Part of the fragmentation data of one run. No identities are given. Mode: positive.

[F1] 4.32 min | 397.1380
n|mass/charge|relative abundance
1|112.1128|100
2|114.0923|10
3|131.0853|9
4|149.0246|54
5|207.0665|96
6|208.0674|11
7|265.1070|14
8|316.1461|10
9|380.2355|12
10|397.1335|9

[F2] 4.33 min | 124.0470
n|mass/charge|relative abundance
1|77.0366|67
2|79.0619|30
3|80.0475|92
4|80.0532|93
5|81.0566|30
6|94.0665|85
7|96.0878|33
8|106.0688|100
9|109.0619|40
10|122.0570|57

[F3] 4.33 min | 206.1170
n|mass/charge|relative abundance
1|65.0416|4
2|105.0713|3
3|117.0692|3
4|119.0917|4
5|121.0282|45
6|124.0759|100
7|125.0814|6
8|149.0264|40
9|149.0963|4
10|178.1313|3

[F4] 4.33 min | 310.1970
n|mass/charge|relative abundance
1|105.0409|12
2|112.1114|100
3|112.1195|25
4|123.0819|26
5|137.0981|13
6|141.0599|15
7|228.1109|13
8|230.0814|24
9|250.1191|17
10|292.2258|17

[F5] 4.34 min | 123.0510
n|mass/charge|relative abundance
1|77.0409|40
2|79.0540|59
3|80.0505|55
4|90.0505|28
5|91.0533|29
6|94.0672|30
7|105.0730|31
8|107.0486|100
9|107.0565|41
10|108.0585|30

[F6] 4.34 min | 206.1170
n|mass/charge|relative abundance
1|65.0399|11
2|93.0351|6
3|105.0696|11
4|117.0702|9
5|119.0859|6
6|121.0280|95
7|124.0764|100
8|125.0781|6
9|146.1021|8
10|149.0235|76

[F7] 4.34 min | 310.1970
n|mass/charge|relative abundance
1|112.1120|100
2|112.1182|36
3|113.1181|11
4|125.0919|11
5|135.0825|15
6|163.0745|11
7|165.0904|26
8|230.0818|17
9|250.1214|20
10|251.1256|9

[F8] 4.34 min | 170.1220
n|mass/charge|relative abundance
1|115.0554|51
2|127.0539|31
3|128.0618|100
4|141.0679|31
5|141.0755|29
6|152.0706|39
7|153.0729|28
8|153.0820|46
9|155.0801|19
10|156.0938|23

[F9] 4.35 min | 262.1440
n|mass/charge|relative abundance
1|83.0592|6
2|120.0802|6
3|136.0777|8
4|146.0968|17
5|147.1012|9
6|163.0885|5
7|180.1497|5
8|181.1356|15
9|244.1701|100
10|245.1728|11

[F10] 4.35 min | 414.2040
n|mass/charge|relative abundance
1|100.1136|45
2|112.1123|100
3|114.0919|68
4|265.2349|35
5|268.1419|24
6|314.1483|24
7|332.1523|72
8|332.1688|24
9|396.3235|26
10|414.2037|80

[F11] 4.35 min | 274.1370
n|mass/charge|relative abundance
1|83.0854|85
2|107.0815|31
3|111.0450|37
4|134.0958|60
5|148.0794|32
6|170.1185|100
7|192.0983|41
8|192.1395|69
9|193.1109|32
10|193.1355|52

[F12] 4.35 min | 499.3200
n|mass/charge|relative abundance
1|114.0928|100
2|128.1087|37
3|228.1584|73
4|241.1868|43
5|241.1978|30
6|255.1720|74
7|258.2211|55
8|354.2818|55
9|482.2133|29
10|482.2620|52

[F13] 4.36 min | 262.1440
n|mass/charge|relative abundance
1|83.0616|20
2|119.0846|10
3|134.0987|14
4|136.0752|13
5|146.0961|25
6|146.1039|20
7|147.1076|11
8|163.0788|14
9|181.1353|57
10|244.1725|100

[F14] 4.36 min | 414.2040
n|mass/charge|relative abundance
1|100.1126|88
2|112.1105|58
3|112.1173|53
4|114.0926|100
5|265.2301|80
6|332.1545|69
7|378.3103|32
8|396.2227|27
9|396.2805|50
10|414.2025|38

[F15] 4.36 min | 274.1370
n|mass/charge|relative abundance
1|83.0876|100
2|111.0446|36
3|113.0609|55
4|147.1192|41
5|148.1098|84
6|170.1151|70
7|175.0872|33
8|176.1059|41
9|193.1213|53
10|256.1727|38

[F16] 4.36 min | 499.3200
n|mass/charge|relative abundance
1|114.0902|86
2|145.1390|33
3|228.1594|52
4|241.1930|100
5|255.1660|48
6|255.1756|33
7|258.2171|35
8|340.2628|33
9|354.2767|49
10|481.3488|47

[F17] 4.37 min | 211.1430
n|mass/charge|relative abundance
1|83.0867|22
2|107.0839|18
3|112.1116|48
4|121.0885|29
5|121.1052|23
6|123.0809|100
7|123.0898|26
8|135.0806|30
9|182.0853|19
10|192.1397|19

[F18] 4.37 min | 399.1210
n|mass/charge|relative abundance
1|86.0633|6
2|112.1105|24
3|114.0927|100
4|121.1067|7
5|166.1289|8
6|182.1167|9
7|184.1402|7
8|235.0800|7
9|265.0904|6
10|295.0964|7

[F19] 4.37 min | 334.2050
n|mass/charge|relative abundance
1|112.1125|64
2|114.0928|28
3|133.0677|30
4|149.0226|28
5|189.0051|32
6|215.0544|30
7|235.1523|28
8|247.1339|35
9|252.1633|100
10|316.1940|37

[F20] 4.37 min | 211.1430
n|mass/charge|relative abundance
1|77.0443|19
2|91.0570|23
3|110.0992|23
4|112.1115|19
5|121.0882|43
6|121.1003|34
7|121.1087|23
8|123.0794|100
9|123.0867|55
10|167.0778|19

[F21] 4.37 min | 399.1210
n|mass/charge|relative abundance
1|86.0640|13
2|89.0633|6
3|112.1133|30
4|114.0913|100
5|138.1374|6
6|182.1174|15
7|200.1294|14
8|217.0837|9
9|358.0195|6
10|382.2307|6

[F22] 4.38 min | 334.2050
n|mass/charge|relative abundance
1|112.1122|100
2|133.0654|38
3|133.1068|37
4|149.0264|44
5|150.1264|35
6|191.0711|51
7|193.0885|30
8|247.1281|57
9|252.1612|51
10|316.1871|48

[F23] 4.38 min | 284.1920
n|mass/charge|relative abundance
1|81.0713|7
2|93.0699|6
3|121.1010|10
4|131.0865|6
5|138.1273|14
6|148.1125|11
7|149.0982|5
8|166.1225|91
9|184.1334|100
10|185.1362|8

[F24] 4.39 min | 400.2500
n|mass/charge|relative abundance
1|112.1127|23
2|114.0922|100
3|115.0973|7
4|121.1012|8
5|175.1056|5
6|182.1179|10
7|318.1355|7
8|382.2705|5
9|383.2658|5
10|400.2547|19

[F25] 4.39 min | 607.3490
n|mass/charge|relative abundance
1|215.1145|3
2|240.1465|3
3|282.2724|3
4|301.0718|100
5|463.1238|23
6|463.1391|8
7|590.3197|3

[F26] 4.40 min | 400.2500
n|mass/charge|relative abundance
1|86.0597|9
2|86.0658|7
3|112.1125|47
4|114.0917|100
5|115.0915|7
6|136.0789|7
7|184.1330|8
8|342.1747|6
9|382.2716|7
10|383.1685|11

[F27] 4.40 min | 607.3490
n|mass/charge|relative abundance
1|301.0717|100
2|463.1237|28
3|578.4055|3
4|590.2739|4

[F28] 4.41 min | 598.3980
n|mass/charge|relative abundance
1|210.1486|38
2|337.2124|48
3|354.2411|32
4|355.2236|21
5|453.3434|18
6|454.3318|16
7|471.3530|16
8|563.3844|27
9|580.4075|100
10|581.3977|89

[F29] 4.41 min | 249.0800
n|mass/charge|relative abundance
1|109.0762|24
2|121.0902|2
3|122.0932|3
4|123.0938|2
5|167.1187|100
6|168.1193|7
7|191.1644|3

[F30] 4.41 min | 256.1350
n|mass/charge|relative abundance
1|69.0439|21
2|107.0495|48
3|112.1125|33
4|114.0944|34
5|151.1241|17
6|175.0860|65
7|175.0933|27
8|184.1133|52
9|198.1294|56
10|199.1364|100

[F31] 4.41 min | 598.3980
n|mass/charge|relative abundance
1|210.1470|29
2|337.2121|42
3|354.2386|24
4|355.2266|25
5|453.3457|19
6|454.3310|18
7|563.3821|25
8|580.4067|100
9|581.3843|34
10|581.4094|60

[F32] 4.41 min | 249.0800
n|mass/charge|relative abundance
1|81.0459|3
2|109.0759|24
3|167.1183|100
4|168.1230|10

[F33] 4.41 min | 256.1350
n|mass/charge|relative abundance
1|107.0455|16
2|107.0524|48
3|112.1127|100
4|114.0901|16
5|151.1233|33
6|175.0879|43
7|184.1172|19
8|198.1190|18
9|198.1295|39
10|199.1368|76

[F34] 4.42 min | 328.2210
n|mass/charge|relative abundance
1|79.0561|3
2|104.1072|10
3|104.1177|4
4|112.1115|10
5|114.0913|100
6|115.0961|4
7|131.1179|4
8|227.1759|8
9|246.1189|3
10|269.1414|3

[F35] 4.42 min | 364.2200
n|mass/charge|relative abundance
1|95.0861|15
2|112.1104|43
3|112.1164|33
4|114.0906|33
5|190.1219|44
6|217.1052|44
7|254.2193|16
8|264.1579|26
9|282.1685|100
10|346.2060|16

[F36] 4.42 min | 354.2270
n|mass/charge|relative abundance
1|101.0613|12
2|112.1119|100
3|112.1193|25
4|114.0959|18
5|123.0804|32
6|137.0937|12
7|149.0228|12
8|179.1038|11
9|193.0856|17
10|273.1272|13

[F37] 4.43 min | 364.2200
n|mass/charge|relative abundance
1|112.1113|52
2|114.0893|14
3|147.1191|22
4|190.1227|98
5|217.1063|32
6|264.1674|28
7|282.1726|100
8|283.1687|19
9|283.1857|14
10|364.2207|16

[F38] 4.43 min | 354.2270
n|mass/charge|relative abundance
1|112.1124|100
2|113.1204|9
3|114.0898|13
4|123.0819|11
5|137.0945|9
6|139.0749|11
7|179.1085|14
8|272.0939|10
9|272.1312|11
10|354.2225|8

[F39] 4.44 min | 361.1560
n|mass/charge|relative abundance
1|245.1355|5
2|259.1140|7
3|280.1556|8
4|280.1742|7
5|285.1739|8
6|289.1641|34
7|290.1667|5
8|303.1793|100
9|304.1811|5
10|317.1604|4

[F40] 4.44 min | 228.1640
n|mass/charge|relative abundance
1|99.0789|28
2|111.0471|18
3|112.1108|100
4|112.1180|40
5|114.0927|30
6|118.0718|19
7|147.0922|30
8|153.0193|20
9|153.0294|20
10|209.0580|19

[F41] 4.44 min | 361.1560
n|mass/charge|relative abundance
1|112.1106|4
2|215.0851|4
3|259.1154|5
4|279.1336|6
5|280.1567|7
6|285.1675|6
7|289.1662|27
8|303.1784|100
9|304.1799|5
10|317.1620|6

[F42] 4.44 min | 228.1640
n|mass/charge|relative abundance
1|83.0843|34
2|83.0908|19
3|99.0799|22
4|112.1126|100
5|114.0894|11
6|115.1003|11
7|128.1039|11
8|135.0172|12
9|146.1046|15
10|147.0914|17

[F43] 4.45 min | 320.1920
n|mass/charge|relative abundance
1|148.1132|19
2|149.1194|12
3|152.1440|40
4|216.1756|44
5|230.1900|100
6|231.1989|46
7|232.2058|9
8|238.1451|18
9|274.2170|22
10|279.1240|8

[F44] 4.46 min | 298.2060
n|mass/charge|relative abundance
1|81.0718|6
2|83.0843|7
3|100.1154|6
4|107.0515|7
5|112.1123|100
6|123.0787|5
7|135.1007|13
8|135.1094|7
9|136.1182|5
10|217.0843|5

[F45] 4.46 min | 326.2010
n|mass/charge|relative abundance
1|100.0808|16
2|112.1125|100
3|114.0930|14
4|123.0820|13
5|182.1559|50
6|244.0924|15
7|245.1299|13
8|280.2252|34
9|281.2389|12
10|308.2225|15

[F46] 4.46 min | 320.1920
n|mass/charge|relative abundance
1|134.0983|6
2|148.1119|13
3|149.1198|6
4|152.1440|50
5|216.1758|55
6|230.1911|100
7|231.1987|35
8|232.2056|6
9|238.1461|9
10|274.2165|18

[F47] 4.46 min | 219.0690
n|mass/charge|relative abundance
1|95.0657|30
2|105.0729|86
3|123.0685|28
4|131.0847|41
5|137.1066|64
6|138.0916|100
7|138.1030|33
8|145.0874|44
9|149.0425|28
10|213.0907|27

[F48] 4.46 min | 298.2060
n|mass/charge|relative abundance
1|95.0863|6
2|112.1134|100
3|113.1156|8
4|122.0962|7
5|123.0781|6
6|135.1052|22
7|163.1217|5
8|173.0255|5
9|216.0991|5
10|240.2023|5

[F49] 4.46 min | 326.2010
n|mass/charge|relative abundance
1|83.0843|23
2|112.1108|100
3|112.1167|52
4|114.0900|21
5|182.1560|70
6|244.1001|25
7|244.1428|20
8|245.1459|21
9|280.2306|42
10|308.2142|20

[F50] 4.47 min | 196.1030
n|mass/charge|relative abundance
1|83.0855|23
2|86.0600|100
3|86.0658|50
4|96.0435|14
5|110.0037|15
6|144.0845|12
7|150.1027|18
8|166.0650|15
9|181.0882|12
10|182.0696|13

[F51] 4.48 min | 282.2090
n|mass/charge|relative abundance
1|112.1112|3
2|123.0808|6
3|124.1145|10
4|125.0959|9
5|182.1538|4
6|201.1037|5
7|206.1918|4
8|224.2027|10
9|264.2328|100
10|265.2366|16

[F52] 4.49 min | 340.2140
n|mass/charge|relative abundance
1|112.1130|71
2|114.0928|16
3|123.0824|6
4|135.0809|20
5|212.1069|100
6|213.1127|9
7|240.1023|27
8|258.1113|23
9|322.2387|7
10|340.2126|5

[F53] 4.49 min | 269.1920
n|mass/charge|relative abundance
1|83.0879|9
2|88.0407|11
3|95.0877|6
4|100.1178|9
5|105.0667|12
6|112.1129|100
7|158.1191|24
8|187.0912|6
9|187.1446|30
10|188.1210|6

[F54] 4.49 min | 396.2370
n|mass/charge|relative abundance
1|100.1128|12
2|112.1126|100
3|114.0658|43
4|114.0714|15
5|114.0894|15
6|115.0717|11
7|145.0137|12
8|296.1237|13
9|378.2322|14
10|396.2394|15

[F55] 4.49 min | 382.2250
n|mass/charge|relative abundance
1|100.1161|8
2|112.1135|100
3|114.0897|7
4|114.0967|6
5|123.0811|11
6|221.1207|6
7|253.1523|9
8|364.1912|8
9|364.2488|8
10|382.2220|20

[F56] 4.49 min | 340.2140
n|mass/charge|relative abundance
1|112.1126|58
2|114.0921|14
3|135.0816|18
4|211.1548|4
5|212.1071|100
6|213.1106|9
7|230.1233|5
8|240.1020|17
9|258.1139|27
10|259.1189|6

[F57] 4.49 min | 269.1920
n|mass/charge|relative abundance
1|100.1121|14
2|105.0682|38
3|112.1129|100
4|152.1078|17
5|158.1155|14
6|158.1250|14
7|170.1182|15
8|170.1528|14
9|187.1335|13
10|187.1456|31

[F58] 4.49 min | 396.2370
n|mass/charge|relative abundance
1|112.1129|100
2|113.1144|10
3|114.0669|78
4|114.0938|13
5|186.1022|13
6|192.1147|10
7|244.1584|10
8|314.1045|12
9|378.1452|13
10|378.1613|11

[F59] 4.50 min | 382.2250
n|mass/charge|relative abundance
1|107.0901|9
2|112.1126|100
3|113.1134|11
4|114.0921|8
5|192.1410|9
6|207.0677|8
7|266.1275|9
8|364.1857|9
9|364.2435|11
10|365.1937|15

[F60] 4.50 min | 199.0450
n|mass/charge|relative abundance
1|115.0532|14
2|127.0550|24
3|128.0618|100
4|141.0688|16
5|143.0870|10
6|152.0605|34
7|152.0699|15
8|153.0694|39
9|154.0770|10
10|171.0826|58

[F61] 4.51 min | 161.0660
n|mass/charge|relative abundance
1|91.0541|52
2|103.0560|42
3|105.0690|100
4|105.0754|51
5|107.0478|43
6|115.0558|62
7|121.0689|26
8|131.0493|97
9|132.0576|62
10|145.0639|45

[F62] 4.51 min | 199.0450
n|mass/charge|relative abundance
1|115.0542|20
2|127.0555|23
3|128.0617|100
4|128.0703|24
5|141.0706|11
6|143.0866|24
7|152.0613|34
8|153.0731|21
9|171.0808|43
10|181.0683|18

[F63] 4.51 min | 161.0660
n|mass/charge|relative abundance
1|77.0391|58
2|79.0546|25
3|91.0524|26
4|103.0551|38
5|105.0704|100
6|107.0483|29
7|115.0559|49
8|131.0490|83
9|132.0578|48
10|145.0672|42

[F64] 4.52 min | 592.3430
n|mass/charge|relative abundance
1|70.0675|13
2|87.0430|13
3|89.0601|94
4|115.0791|18
5|133.0848|100
6|168.1052|13
7|407.2887|18
8|410.1555|16
9|575.2582|17
10|578.2913|17

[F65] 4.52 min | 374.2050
n|mass/charge|relative abundance
1|112.1131|100
2|135.0834|100
3|246.1498|44
4|274.1433|56
5|275.1769|53
6|276.1645|38
7|292.1216|45
8|292.1615|80
9|293.1780|59
10|293.1892|36

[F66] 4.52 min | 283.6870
n|mass/charge|relative abundance
1|83.0844|19
2|96.0807|22
3|112.1127|42
4|114.0931|100
5|137.1016|19
6|157.1122|22
7|187.1007|45
8|202.0922|33
9|203.0827|32
10|203.0973|18

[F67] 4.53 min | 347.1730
n|mass/charge|relative abundance
1|98.0627|11
2|105.0335|39
3|108.0451|14
4|109.0286|9
5|110.0962|7
6|126.0558|100
7|208.1346|39
8|248.1328|8
9|266.1754|17
10|330.1722|7

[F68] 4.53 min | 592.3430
n|mass/charge|relative abundance
1|87.0457|19
2|89.0599|77
3|131.0706|13
4|133.0874|100
5|133.0974|18
6|134.0930|21
7|177.1143|34
8|406.2646|11
9|533.3417|12
10|581.3317|15

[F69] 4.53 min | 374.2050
n|mass/charge|relative abundance
1|107.0486|37
2|135.0788|71
3|246.1525|73
4|274.1462|55
5|276.1671|39
6|292.1545|100
7|292.1673|64
8|293.1543|36
9|293.1886|88
10|356.2278|41

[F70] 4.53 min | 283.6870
n|mass/charge|relative abundance
1|112.1121|24
2|112.1201|32
3|114.0927|81
4|121.1042|24
5|141.0694|28
6|187.0956|31
7|202.0852|37
8|202.1228|100
9|202.1307|30
10|203.0791|24

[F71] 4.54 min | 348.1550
n|mass/charge|relative abundance
1|98.0611|13
2|105.0342|61
3|108.0432|15
4|114.0944|10
5|126.0554|100
6|208.1337|53
7|249.0796|9
8|266.1382|8
9|266.1815|10
10|330.1726|8

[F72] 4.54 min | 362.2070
n|mass/charge|relative abundance
1|112.1158|6
2|114.0914|15
3|149.0230|7
4|169.0996|5
5|207.0664|5
6|229.0438|5
7|262.1449|25
8|263.1476|7
9|280.1552|100
10|362.2097|5

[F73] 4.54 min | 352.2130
n|mass/charge|relative abundance
1|105.0687|10
2|112.1135|100
3|114.0913|9
4|135.0805|11
5|139.0782|12
6|155.1153|9
7|221.0885|14
8|270.1202|12
9|295.1543|77
10|334.2405|15

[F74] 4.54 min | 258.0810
n|mass/charge|relative abundance
1|107.0492|15
2|135.0816|100
3|136.0903|10
4|157.0693|9
5|172.0892|9
6|177.1021|7
7|200.1436|9
8|200.1597|8
9|212.1077|42
10|212.1237|8

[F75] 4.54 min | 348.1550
n|mass/charge|relative abundance
1|98.0597|9
2|105.0338|51
3|108.0450|15
4|110.0974|7
5|112.1107|13
6|126.0554|100
7|205.0884|8
8|208.1343|37
9|266.1381|9
10|266.1794|15

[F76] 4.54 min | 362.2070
n|mass/charge|relative abundance
1|112.1111|5
2|114.0911|27
3|149.0179|4
4|149.0266|13
5|207.0661|11
6|234.1583|7
7|262.1450|28
8|280.1567|100
9|281.1520|6
10|304.1878|5

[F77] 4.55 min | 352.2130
n|mass/charge|relative abundance
1|83.0884|10
2|112.1135|100
3|114.0895|10
4|123.0819|17
5|126.1257|10
6|135.1145|10
7|270.1400|11
8|295.1526|99
9|317.1441|9
10|334.2392|11

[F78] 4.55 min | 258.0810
n|mass/charge|relative abundance
1|106.0713|11
2|116.0757|10
3|132.0814|8
4|135.0810|100
5|170.0982|9
6|176.1061|11
7|176.1181|7
8|199.0760|7
9|212.1102|19
10|213.1084|8

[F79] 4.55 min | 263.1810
n|mass/charge|relative abundance
1|81.0440|29
2|122.0962|4
3|149.0731|6
4|163.1240|100
5|164.1287|6
6|181.0967|7
7|181.1072|8
8|181.1336|20
9|181.1440|6
10|218.1531|5

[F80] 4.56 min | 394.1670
n|mass/charge|relative abundance
1|107.0460|34
2|107.0540|58
3|112.1124|100
4|130.0658|29
5|136.0760|65
6|157.0735|53
7|157.0835|51
8|190.0942|23
9|242.1212|34
10|353.1748|61

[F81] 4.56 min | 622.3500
n|mass/charge|relative abundance
1|89.0609|20
2|103.0428|17
3|133.0875|100
4|177.1071|20
5|177.1174|26
6|201.1174|18
7|221.1469|16
8|241.1610|21
9|605.3389|23
10|622.3465|53

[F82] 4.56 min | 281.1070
n|mass/charge|relative abundance
1|106.0673|24
2|112.1124|100
3|145.0950|46
4|153.1257|42
5|153.1329|29
6|182.1204|22
7|199.1427|35
8|203.0610|27
9|223.0970|93
10|224.2150|25

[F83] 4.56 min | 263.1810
n|mass/charge|relative abundance
1|81.0457|30
2|121.0899|5
3|134.0958|5
4|149.0723|6
5|163.1234|100
6|164.1294|8
7|181.0983|7
8|181.1339|14
9|218.1926|7
10|246.1839|10

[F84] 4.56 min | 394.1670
n|mass/charge|relative abundance
1|107.0507|82
2|112.1127|100
3|123.0848|26
4|136.0788|63
5|146.0664|18
6|157.0769|29
7|175.1225|21
8|312.1261|24
9|353.1743|99
10|376.2931|21

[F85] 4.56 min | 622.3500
n|mass/charge|relative abundance
1|103.0411|100
2|112.1107|51
3|131.0724|57
4|133.0972|32
5|221.1435|39
6|252.1682|38
7|463.7607|58
8|492.3368|33
9|507.1342|38
10|606.3386|43

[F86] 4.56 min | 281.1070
n|mass/charge|relative abundance
1|105.0365|49
2|112.1144|91
3|117.0651|54
4|123.0853|74
5|153.1283|93
6|175.1089|55
7|182.1558|49
8|199.1216|43
9|199.1494|66
10|223.0959|100

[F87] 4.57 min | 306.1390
n|mass/charge|relative abundance
1|83.0846|10
2|112.1126|100
3|114.0912|7
4|114.1019|6
5|120.0803|4
6|135.0800|4
7|206.1308|4
8|247.1310|9
9|249.1162|4
10|288.2142|4

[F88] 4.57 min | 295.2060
n|mass/charge|relative abundance
1|100.1172|19
2|112.1132|52
3|113.0713|16
4|114.0551|100
5|114.0629|28
6|154.1253|17
7|195.1498|33
8|196.1317|78
9|196.1438|24
10|213.1624|17

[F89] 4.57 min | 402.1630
n|mass/charge|relative abundance
1|112.1103|29
2|112.1159|13
3|135.0807|19
4|146.0619|100
5|174.0574|83
6|175.1227|26
7|210.1490|14
8|320.1627|17
9|320.1833|18
10|321.1470|14

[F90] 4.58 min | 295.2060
n|mass/charge|relative abundance
1|83.0846|13
2|86.0599|17
3|100.1138|18
4|112.1127|34
5|114.0549|100
6|154.1240|22
7|195.1471|17
8|196.1339|79
9|197.0425|22
10|214.0965|15

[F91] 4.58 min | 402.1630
n|mass/charge|relative abundance
1|112.1105|75
2|146.0614|94
3|174.0506|46
4|174.0611|90
5|190.0999|46
6|201.0989|100
7|303.1713|40
8|320.1443|69
9|320.1751|64
10|384.2108|52

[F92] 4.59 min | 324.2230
n|mass/charge|relative abundance
1|109.0680|16
2|112.1125|100
3|123.0830|10
4|169.0860|9
5|195.1384|14
6|224.1613|13
7|249.1962|7
8|266.2108|12
9|266.2262|7
10|306.2427|28

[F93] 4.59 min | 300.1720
n|mass/charge|relative abundance
1|100.1099|14
2|100.1187|15
3|111.0418|12
4|111.0502|12
5|112.1122|37
6|114.0913|100
7|114.0982|38
8|115.0968|12
9|218.1215|36
10|219.1137|39

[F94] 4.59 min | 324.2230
n|mass/charge|relative abundance
1|112.1117|100
2|113.1176|8
3|123.0815|9
4|125.0972|10
5|177.1251|8
6|195.1386|17
7|224.1667|17
8|266.2131|17
9|306.2448|33
10|324.2251|11

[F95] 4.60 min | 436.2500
n|mass/charge|relative abundance
1|112.1115|93
2|114.0897|48
3|152.1437|51
4|169.0893|41
5|192.1729|45
6|207.0794|60
7|400.2878|64
8|418.2625|64
9|419.1647|44
10|419.2253|100

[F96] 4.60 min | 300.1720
n|mass/charge|relative abundance
1|100.1121|18
2|112.1114|11
3|114.0924|100
4|136.0739|11
5|142.0948|11
6|148.0755|13
7|218.1151|28
8|219.0827|10
9|219.1160|50
10|260.1310|21

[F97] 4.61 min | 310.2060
n|mass/charge|relative abundance
1|83.0876|13
2|97.0645|9
3|112.1124|100
4|130.0490|6
5|150.0194|12
6|194.1163|7
7|212.1258|8
8|228.0662|80
9|228.1021|20
10|229.0760|6

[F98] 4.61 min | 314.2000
n|mass/charge|relative abundance
1|83.0874|11
2|112.1114|74
3|114.0911|100
4|114.0984|28
5|119.0861|9
6|139.1114|8
7|168.1353|14
8|178.1236|8
9|185.1178|28
10|215.0890|10

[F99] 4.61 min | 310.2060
n|mass/charge|relative abundance
1|97.0673|13
2|112.0411|11
3|112.1133|100
4|130.0478|12
5|150.0199|7
6|184.1343|14
7|194.1162|6
8|212.1299|20
9|228.0664|43
10|228.1044|17

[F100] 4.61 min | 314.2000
n|mass/charge|relative abundance
1|112.1143|29
2|114.0924|100
3|119.0870|9
4|135.0793|5
5|168.1406|9
6|186.1475|6
7|191.0861|5
8|232.1278|5
9|232.1392|6
10|232.1506|5

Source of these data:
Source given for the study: cover crops
Preparation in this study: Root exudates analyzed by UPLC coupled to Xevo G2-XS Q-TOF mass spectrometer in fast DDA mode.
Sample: material: root exudate
Title: CoverCrop RootExudates LCMS/MS DDA
Tags: cover crops
